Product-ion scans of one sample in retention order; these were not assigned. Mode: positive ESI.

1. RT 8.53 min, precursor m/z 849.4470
mz 104.9492 abund 63; mz 186.9659 abund 57; mz 685.4411 abund 999; mz 686.4415 abund 366;
mz 687.4448 abund 104; mz 688.4467 abund 45

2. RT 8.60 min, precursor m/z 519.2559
mz 104.9513 abund 59; mz 123.0007 abund 73; mz 175.0039 abund 48; mz 184.8603 abund 48;
mz 221.0902 abund 57; mz 235.1106 abund 45; mz 517.3210 abund 72; mz 517.3755 abund 51;
mz 517.4355 abund 51; mz 519.2569 abund 999

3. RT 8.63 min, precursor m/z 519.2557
mz 175.0045 abund 41; mz 186.9645 abund 33; mz 219.1062 abund 31; mz 237.0954 abund 32;
mz 337.0974 abund 39; mz 415.2781 abund 40; mz 437.2188 abund 31; mz 517.2587 abund 47;
mz 517.3530 abund 84; mz 519.2551 abund 999

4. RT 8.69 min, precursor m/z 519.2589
mz 137.0179 abund 66; mz 209.0491 abund 34; mz 255.1019 abund 48; mz 286.0886 abund 36;
mz 349.1427 abund 37; mz 435.1894 abund 49; mz 437.1850 abund 67; mz 462.2385 abund 34;
mz 517.3696 abund 149; mz 519.2565 abund 999

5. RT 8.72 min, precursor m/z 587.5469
mz 104.9474 abund 26; mz 176.0383 abund 25; mz 181.0511 abund 30; mz 276.8922 abund 30;
mz 324.9973 abund 30; mz 337.0941 abund 39; mz 565.9085 abund 27; mz 579.9166 abund 46;
mz 585.2877 abund 39; mz 585.3622 abund 49; mz 585.4775 abund 27; mz 585.5306 abund 112;
mz 587.5482 abund 999

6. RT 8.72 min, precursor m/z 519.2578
mz 122.9993 abund 77; mz 151.0388 abund 61; mz 179.0408 abund 70; mz 209.0507 abund 52;
mz 235.0761 abund 52; mz 243.0585 abund 53; mz 255.0975 abund 70; mz 279.1395 abund 68;
mz 437.1947 abund 77; mz 445.3209 abund 61; mz 516.4019 abund 53; mz 517.3384 abund 84;
mz 517.3790 abund 93; mz 519.2581 abund 999

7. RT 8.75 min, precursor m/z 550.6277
mz 137.0578 abund 16; mz 172.9857 abund 20; mz 175.0049 abund 21; mz 223.0638 abund 19;
mz 251.0992 abund 15; mz 277.1224 abund 22; mz 295.1372 abund 16; mz 316.1876 abund 15;
mz 363.1657 abund 18; mz 547.4004 abund 21; mz 547.4329 abund 18; mz 548.6119 abund 23;
mz 550.6289 abund 999

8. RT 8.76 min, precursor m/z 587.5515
mz 104.9497 abund 57; mz 107.9235 abund 39; mz 120.9468 abund 37; mz 123.0006 abund 34;
mz 184.8596 abund 38; mz 205.0532 abund 32; mz 251.0996 abund 50; mz 281.1169 abund 42;
mz 318.9138 abund 35; mz 337.0863 abund 33; mz 357.1379 abund 46; mz 361.1758 abund 33;
mz 403.1891 abund 43; mz 405.4090 abund 31; mz 547.9009 abund 47; mz 563.9183 abund 39;
mz 585.4430 abund 43; mz 585.5356 abund 116; mz 587.5502 abund 999

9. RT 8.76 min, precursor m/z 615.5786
mz 104.9471 abund 55; mz 181.0531 abund 89; mz 196.9637 abund 40; mz 237.0853 abund 35;
mz 251.0729 abund 35; mz 251.1096 abund 42; mz 255.1019 abund 67; mz 329.1424 abund 39;
mz 427.2181 abund 39; mz 559.5185 abund 151; mz 613.4473 abund 59; mz 613.5585 abund 52;
mz 615.5817 abund 999

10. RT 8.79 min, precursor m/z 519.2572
mz 104.9501 abund 63; mz 155.0320 abund 39; mz 175.0023 abund 42; mz 429.2907 abund 52;
mz 438.1919 abund 46; mz 517.2703 abund 44; mz 517.3549 abund 80; mz 519.2574 abund 999

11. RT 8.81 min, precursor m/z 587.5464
mz 123.0007 abund 30; mz 175.0030 abund 39; mz 177.0638 abund 25; mz 209.0504 abund 29;
mz 318.9055 abund 44; mz 323.1457 abund 50; mz 565.9070 abund 27; mz 580.9263 abund 46;
mz 585.3384 abund 25; mz 585.4455 abund 45; mz 585.5317 abund 115; mz 587.5489 abund 999

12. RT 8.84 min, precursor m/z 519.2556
mz 137.0200 abund 57; mz 176.0322 abund 60; mz 275.0726 abund 48; mz 279.1057 abund 44;
mz 293.1183 abund 43; mz 295.1316 abund 42; mz 319.1676 abund 44; mz 343.2113 abund 54;
mz 419.1776 abund 51; mz 437.1866 abund 52; mz 445.3508 abund 44; mz 461.3253 abund 45;
mz 517.3679 abund 179; mz 519.2563 abund 999

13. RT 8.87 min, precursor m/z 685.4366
mz 685.4356 abund 999

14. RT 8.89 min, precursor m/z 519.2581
mz 120.9468 abund 46; mz 162.0129 abund 36; mz 175.0019 abund 60; mz 277.1326 abund 43;
mz 323.1279 abund 37; mz 429.2574 abund 38; mz 437.1788 abund 49; mz 517.3863 abund 63;
mz 519.2569 abund 999

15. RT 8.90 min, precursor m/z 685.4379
mz 685.4370 abund 999

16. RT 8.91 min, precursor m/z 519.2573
mz 123.0076 abund 37; mz 132.9495 abund 39; mz 163.0391 abund 36; mz 176.0358 abund 39;
mz 184.8572 abund 48; mz 251.0991 abund 74; mz 281.1156 abund 37; mz 357.1671 abund 37;
mz 437.1743 abund 46; mz 517.3752 abund 84; mz 519.2578 abund 999

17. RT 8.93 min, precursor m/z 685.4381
mz 685.4377 abund 999

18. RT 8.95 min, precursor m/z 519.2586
mz 104.9468 abund 36; mz 123.0005 abund 55; mz 162.0189 abund 55; mz 175.0031 abund 65;
mz 179.0338 abund 41; mz 295.1041 abund 45; mz 517.2395 abund 35; mz 517.3730 abund 37;
mz 519.2581 abund 999

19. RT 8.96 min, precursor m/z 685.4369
mz 685.4374 abund 999

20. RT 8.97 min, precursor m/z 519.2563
mz 211.0664 abund 28; mz 248.9912 abund 28; mz 256.1092 abund 28; mz 279.0999 abund 29;
mz 320.2397 abund 29; mz 328.9934 abund 36; mz 349.1464 abund 35; mz 517.2876 abund 51;
mz 517.3582 abund 74; mz 519.2573 abund 999

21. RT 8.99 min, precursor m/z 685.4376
mz 685.4371 abund 999

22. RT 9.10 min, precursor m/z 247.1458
mz 80.8966 abund 80; mz 82.8963 abund 51; mz 107.0171 abund 60; mz 124.0470 abund 999;
mz 125.0508 abund 87; mz 148.0513 abund 194; mz 165.0785 abund 101

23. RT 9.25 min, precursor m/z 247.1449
mz 124.0470 abund 999; mz 125.0505 abund 93; mz 148.0515 abund 212; mz 165.0795 abund 106;
mz 184.8614 abund 52

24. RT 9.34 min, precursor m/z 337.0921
mz 80.8977 abund 51; mz 82.8960 abund 73; mz 90.9298 abund 72; mz 104.9480 abund 999;
mz 140.0384 abund 40; mz 172.9473 abund 231; mz 184.8602 abund 191; mz 186.9663 abund 274;
mz 198.9617 abund 39; mz 254.9635 abund 134; mz 337.0917 abund 165

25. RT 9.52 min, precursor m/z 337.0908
mz 98.9312 abund 66; mz 104.9477 abund 999; mz 116.9430 abund 60; mz 172.9504 abund 70;
mz 175.0023 abund 66; mz 176.9595 abund 105; mz 178.9561 abund 54; mz 186.9658 abund 223;
mz 187.9716 abund 40; mz 194.9734 abund 158; mz 196.9653 abund 46; mz 197.9462 abund 73;
mz 212.9860 abund 100; mz 214.9780 abund 65; mz 215.9558 abund 108; mz 236.9610 abund 49;
mz 254.9611 abund 64; mz 256.2417 abund 45; mz 258.9736 abund 46; mz 288.8923 abund 95;
mz 292.9759 abund 42; mz 337.0908 abund 354

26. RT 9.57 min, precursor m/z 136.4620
mz 62.9347 abund 35; mz 77.9620 abund 36; mz 85.9547 abund 305; mz 86.9443 abund 40;
mz 94.9623 abund 999; mz 95.9591 abund 78; mz 96.9576 abund 36; mz 103.9699 abund 434;
mz 109.9439 abund 31; mz 115.9637 abund 335; mz 116.9572 abund 64; mz 117.9585 abund 87;
mz 118.9521 abund 49; mz 124.9703 abund 328; mz 134.8823 abund 44

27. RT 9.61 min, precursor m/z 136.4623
mz 76.9470 abund 79; mz 85.9550 abund 328; mz 86.9468 abund 41; mz 94.9624 abund 999;
mz 95.9599 abund 56; mz 103.9698 abund 382; mz 106.9572 abund 43; mz 115.9636 abund 416;
mz 116.9583 abund 48; mz 117.9591 abund 36; mz 124.9708 abund 277

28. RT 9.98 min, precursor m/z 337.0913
mz 98.9295 abund 186; mz 101.9048 abund 424; mz 116.9443 abund 114; mz 119.9190 abund 136;
mz 134.9573 abund 72; mz 137.9334 abund 124; mz 155.9460 abund 115; mz 176.9592 abund 137;
mz 179.9333 abund 414; mz 182.9787 abund 51; mz 194.9726 abund 207; mz 196.9680 abund 153;
mz 197.9472 abund 988; mz 198.9621 abund 74; mz 199.9424 abund 60; mz 200.9347 abund 65;
mz 200.9903 abund 109; mz 212.9874 abund 83; mz 214.9823 abund 60; mz 215.9594 abund 999;
mz 217.9559 abund 69; mz 257.9575 abund 55

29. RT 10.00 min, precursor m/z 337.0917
mz 98.9300 abund 194; mz 101.9049 abund 392; mz 116.9451 abund 129; mz 119.9198 abund 246;
mz 134.9592 abund 61; mz 137.9336 abund 127; mz 155.9486 abund 96; mz 176.9588 abund 167;
mz 179.9336 abund 461; mz 182.9768 abund 63; mz 194.9717 abund 270; mz 196.9678 abund 104;
mz 197.9474 abund 963; mz 198.9641 abund 85; mz 200.9349 abund 52; mz 200.9890 abund 91;
mz 212.9852 abund 93; mz 215.9593 abund 999; mz 216.9635 abund 58; mz 217.9562 abund 61;
mz 257.9591 abund 54; mz 337.0943 abund 67

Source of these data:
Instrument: impact HD
Preparation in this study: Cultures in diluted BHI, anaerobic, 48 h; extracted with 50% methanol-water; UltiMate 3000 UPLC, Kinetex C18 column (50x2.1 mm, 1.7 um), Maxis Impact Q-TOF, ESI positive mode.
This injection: extract: 50% methanol-water; run type: medium control; medium: diluted BHI; treatment: coffee extract; time: 48 h; setting: anaerobic
Dataset: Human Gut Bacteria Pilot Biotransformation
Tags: Anaerobic bacteria, human gut microbiome
Accession: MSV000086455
